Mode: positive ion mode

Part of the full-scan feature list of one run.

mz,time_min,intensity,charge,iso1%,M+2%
158.001,12.19,2.0e1,-,-,-
241.890,12.23,4.5e1,-,-,-
125.975,12.24,1.7e1,-,-,-
102.038,12.24,1.1e1,-,-,-
144.986,12.24,2.2e1,-,-,-
137.968,12.24,1.5e1,-,-,-
143.963,12.28,5.5e1,-,-,-
188.963,12.28,1.1e1,-,-,-
126.977,12.29,2.1e1,-,-,-
283.211,12.29,1.0e1,-,-,-
165.983,12.29,4.4e1,-,-,-
130.973,12.29,3.6e1,-,-,-
100.012,12.30,2.0e1,-,-,-
139.021,12.30,1.7e1,-,-,-
113.970,12.31,3.8e1,-,-,-
113.020,12.31,3.6e1,-,-,-
459.303,12.32,1.8e1,-,-,-
140.992,12.33,4.0e1,-,-,-
100.510,12.34,5.8e1,-,-,-
185.988,12.35,1.5e1,-,-,-
124.975,12.35,7.1e0,-,-,-
102.028,12.35,1.4e1,-,-,-
109.022,12.36,1.0e1,-,-,-
223.990,12.37,7.9e1,-,-,-
112.523,12.37,3.6e1,-,-,-
139.986,12.39,5.1e1,-,-,-
187.976,12.39,8.5e0,-,-,-
115.961,12.40,1.5e1,-,-,-
126.982,12.41,1.1e1,-,-,-
100.509,12.42,5.6e1,-,-,-
165.989,12.42,3.9e1,-,-,-
178.999,12.42,1.1e1,-,-,-
354.960,12.45,4.2e0,-,-,-
112.514,12.46,3.4e1,-,-,-
242.889,12.46,1.2e1,-,-,-
139.990,12.47,5.7e1,-,-,-
114.019,12.48,1.5e1,-,-,-
285.892,12.48,9.1e0,-,-,-
301.148,12.50,2.5e1,-,-,-
144.984,12.50,2.3e1,-,-,-
169.977,12.50,1.0e1,-,-,-
114.013,12.52,1.0e1,-,-,-
153.974,12.53,2.9e1,-,-,-
180.989,12.53,1.0e1,-,-,-
154.976,12.54,6.9e1,-,-,-
113.961,12.54,3.7e1,-,-,-
101.072,12.54,3.4e1,-,-,-
111.522,12.55,6.4e1,-,-,-
143.963,12.55,5.7e1,-,-,-
125.965,12.55,1.9e1,-,-,-
128.948,12.56,1.5e1,-,-,-
126.970,12.57,1.8e1,-,-,-
138.971,12.57,1.0e1,-,-,-
110.526,12.57,1.0e1,-,-,-
112.966,12.58,1.3e1,-,-,-
113.011,12.60,2.8e1,-,-,-
301.125,12.61,1.8e1,-,-,-
111.519,12.62,6.5e1,-,-,-
100.015,12.62,1.5e1,-,-,-
156.983,12.62,1.7e1,-,-,-
140.955,12.63,3.0e1,-,-,-
103.510,12.63,5.1e0,-,-,-
124.969,12.65,1.5e1,-,-,-
112.520,12.67,4.6e1,-,-,-
113.967,12.68,4.3e1,-,-,-
100.511,12.69,5.7e1,-,-,-
101.011,12.70,6.1e0,-,-,-
140.998,12.71,3.5e1,-,-,-
145.956,12.73,3.0e1,-,-,-
196.000,12.74,3.4e1,-,-,-
286.895,12.74,1.6e1,-,-,-
108.967,12.74,9.3e0,-,-,-
149.993,12.75,2.0e1,-,-,-
113.018,12.76,3.7e1,-,-,-
108.017,12.76,9.0e0,-,-,-
158.002,12.77,1.6e1,-,-,-
102.037,12.77,6.8e0,-,-,-
130.971,12.78,2.7e1,-,-,-
274.874,12.78,1.8e1,-,-,-
188.980,12.78,1.2e1,-,-,-
168.009,12.78,5.1e0,-,-,-
101.011,12.80,8.3e0,-,-,-
139.993,12.81,6.0e1,-,-,-
146.979,12.81,1.2e1,-,-,-
113.015,12.82,3.2e1,-,-,-
473.342,12.84,2.6e1,-,-,-
429.326,12.85,4.9e1,-,-,-
165.987,12.86,4.7e1,-,-,-
190.972,12.86,8.0e0,-,-,-
153.961,12.88,2.0e1,-,-,-
299.883,12.89,9.0e0,-,-,-
108.017,12.90,1.1e1,-,-,-
187.997,12.90,8.1e0,-,-,-
161.979,12.90,6.1e0,-,-,-
144.987,12.90,2.1e1,-,-,-
158.013,12.90,1.3e1,-,-,-
186.985,12.91,8.0e1,-,-,-
139.988,12.92,5.2e1,-,-,-
140.952,12.92,3.0e1,-,-,-
139.030,12.96,1.4e1,-,-,-
